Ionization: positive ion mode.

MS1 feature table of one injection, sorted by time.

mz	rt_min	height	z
297.038	0.69	7.1e3	-
472.062	0.69	7.0e3	-
135.029	0.69	6.7e3	-
455.950	0.69	6.7e3	1
418.001	0.69	6.6e3	-
84.044	0.69	6.4e3	-
449.073	0.69	6.4e3	-
296.032	0.69	6.2e3	-
237.995	0.69	5.6e3	-
198.025	0.69	5.5e3	-
262.044	0.69	5.4e3	-
487.021	0.69	4.7e3	-
533.001	0.69	4.4e3	1
390.071	0.70	8.9e3	1
374.104	0.70	7.5e3	-
227.032	0.70	6.2e3	-
306.993	0.70	5.9e3	-
257.063	0.70	5.7e3	-
229.973	0.70	5.5e3	-
249.152	0.72	2.1e4	1
167.013	0.74	4.6e3	-
174.991	0.75	9.7e3	-
203.034	0.76	5.4e3	-
236.070	0.77	1.6e4	-
218.977	0.77	5.0e3	-
118.122	0.78	5.7e3	-
206.048	0.80	9.4e3	-
210.019	0.81	1.0e4	-
318.165	0.81	6.1e3	1
218.977	0.81	4.6e3	-
171.536	0.82	3.0e4	-
346.018	0.82	1.3e4	-
196.987	0.82	9.7e3	-
314.054	0.82	4.6e3	-
181.025	0.82	6.9e3	-
412.981	0.82	5.8e3	-
380.995	0.83	1.2e4	-
180.540	0.83	5.9e3	-
203.007	0.83	1.6e4	-
261.057	0.83	1.3e4	-
364.063	0.83	9.3e3	-
395.048	0.83	4.5e3	-
162.530	0.84	2.2e4	2
313.051	0.84	2.1e4	-
264.051	0.84	2.1e4	2
192.009	0.84	1.2e4	-
386.084	0.84	5.4e3	2
344.999	0.84	4.6e3	-
133.050	0.84	4.6e3	-
405.058	0.84	1.2e4	2
347.039	0.84	1.0e4	-
213.123	0.84	4.5e3	-
590.089	0.84	4.4e3	1
573.096	0.85	9.2e3	1
527.092	0.85	6.6e3	1
231.082	0.85	5.2e3	-
373.558	0.85	4.5e3	1
373.564	0.85	4.9e3	2
464.096	0.86	2.2e4	1
562.065	0.86	5.6e3	-
283.024	0.86	1.5e4	-
204.063	0.87	1.7e4	-
118.065	0.87	1.4e4	-
121.064	0.87	1.2e4	1
250.054	0.87	5.5e3	-
266.033	0.87	3.9e4	-
401.100	0.87	1.3e4	-
317.997	0.87	9.9e3	1
220.026	0.87	5.9e3	-
109.065	0.87	4.3e3	-
349.986	0.88	4.7e3	-
189.007	0.92	1.5e4	-
360.024	0.92	7.9e3	-
180.516	0.92	5.7e3	-
189.521	0.92	5.4e3	-
132.102	0.92	3.1e4	1
322.076	0.92	8.9e3	-
344.057	0.92	8.8e3	1
233.043	0.92	4.5e3	-
86.097	0.93	2.9e4	-
216.053	0.93	2.6e4	1
270.131	0.94	4.4e3	-
233.112	0.97	9.0e3	-
255.942	0.97	5.2e3	-
118.122	0.97	4.7e3	-
236.995	0.97	4.4e3	-
302.153	0.97	8.9e3	2
267.059	0.97	8.7e3	-
257.979	0.97	4.7e3	-
130.031	0.98	4.4e3	-
364.137	1.00	9.1e3	1
301.143	1.00	3.1e4	-
432.236	1.00	2.9e4	1
319.154	1.00	2.0e4	-
470.185	1.00	1.6e4	1
399.110	1.00	1.5e4	1
234.065	1.00	1.1e4	-
200.077	1.00	9.7e3	-
233.046	1.00	9.0e3	-
268.020	1.00	6.2e3	-
454.215	1.00	6.2e3	1
232.026	1.00	4.8e3	-
331.173	1.00	4.6e3	1
323.128	1.00	4.6e3	-
347.149	1.01	2.4e4	1
300.006	1.01	8.1e3	-
275.090	1.01	6.9e3	-
385.094	1.01	5.4e3	-
360.181	1.01	5.3e3	1
318.017	1.01	4.6e3	-
488.193	1.01	4.6e3	1
241.981	1.02	3.8e4	-
88.953	1.02	2.9e4	-
141.001	1.02	2.5e4	-
198.940	1.02	1.8e4	-
77.038	1.02	1.8e4	-
273.955	1.02	1.4e4	-
91.054	1.02	1.1e4	-
231.908	1.02	1.1e4	-
280.097	1.02	9.4e3	-
345.073	1.02	6.9e3	-
428.003	1.02	4.6e3	-
192.941	1.02	4.4e3	-
189.007	1.11	8.2e3	-
185.023	1.15	5.2e3	-
158.027	1.18	2.7e4	-
175.047	1.18	8.0e3	-
130.966	1.19	1.4e4	-
111.010	1.20	5.1e3	-
255.944	1.21	8.4e3	-
257.975	1.21	6.7e3	-
184.003	1.21	5.1e3	-
231.907	1.23	5.2e3	-
159.969	1.25	9.9e3	-
195.963	1.25	5.7e3	-
153.066	1.26	9.4e3	-
272.933	1.26	4.8e3	-
136.062	1.26	2.4e4	-
290.086	1.26	1.3e4	-
158.961	1.26	7.7e3	-
218.977	1.28	4.7e3	-
141.959	1.29	2.8e4	-
218.148	1.29	1.6e4	-
348.069	1.29	7.3e3	1
279.092	1.29	6.3e3	-
154.990	1.29	6.0e3	-
218.145	1.30	1.7e4	-
257.975	1.30	6.6e3	1
236.073	1.30	2.6e4	-
195.964	1.31	6.0e3	-
231.907	1.31	5.4e3	-
112.006	1.35	4.8e3	-
185.022	1.36	6.1e3	-
110.009	1.37	2.9e4	-
139.987	1.37	5.0e3	-
220.023	1.38	5.5e3	-
218.974	1.39	4.4e3	-
231.907	1.41	5.5e3	-
186.050	1.41	4.6e3	-
257.979	1.43	6.3e3	-
322.053	1.46	1.2e4	-
308.047	1.46	9.1e3	-
269.089	1.46	4.4e3	-
153.057	1.47	7.2e3	-
306.081	1.47	3.5e4	-
269.086	1.47	5.0e3	-
368.050	1.47	4.8e3	-
284.099	1.48	2.5e4	-
353.040	1.48	2.2e4	1
574.162	1.48	1.3e4	1
135.029	1.48	6.9e3	-
119.035	1.48	6.3e3	-
309.042	1.48	6.0e3	-
193.003	1.48	4.5e3	-
429.070	1.48	4.3e3	-
220.999	1.49	1.6e4	-
159.027	1.49	1.3e4	-
229.152	1.49	1.1e4	1
371.050	1.49	7.7e3	-
316.055	1.52	3.5e4	-
88.952	1.52	2.7e4	-
198.940	1.52	1.8e4	-
77.038	1.52	1.7e4	-
318.879	1.52	1.3e4	-
231.908	1.52	1.0e4	-
220.877	1.52	8.5e3	-
280.094	1.52	7.4e3	-
151.034	1.52	7.1e3	-
100.109	1.52	6.1e3	-
101.950	1.52	4.7e3	-
88.023	1.52	4.5e3	-
272.936	1.54	4.4e3	-
257.975	1.55	6.2e3	-
236.070	1.56	2.8e4	-
177.954	1.56	1.1e4	-
255.942	1.58	7.6e3	-
156.041	1.58	7.0e3	-
185.115	1.58	5.5e3	-
257.979	1.59	6.4e3	-
176.555	1.61	4.3e3	-
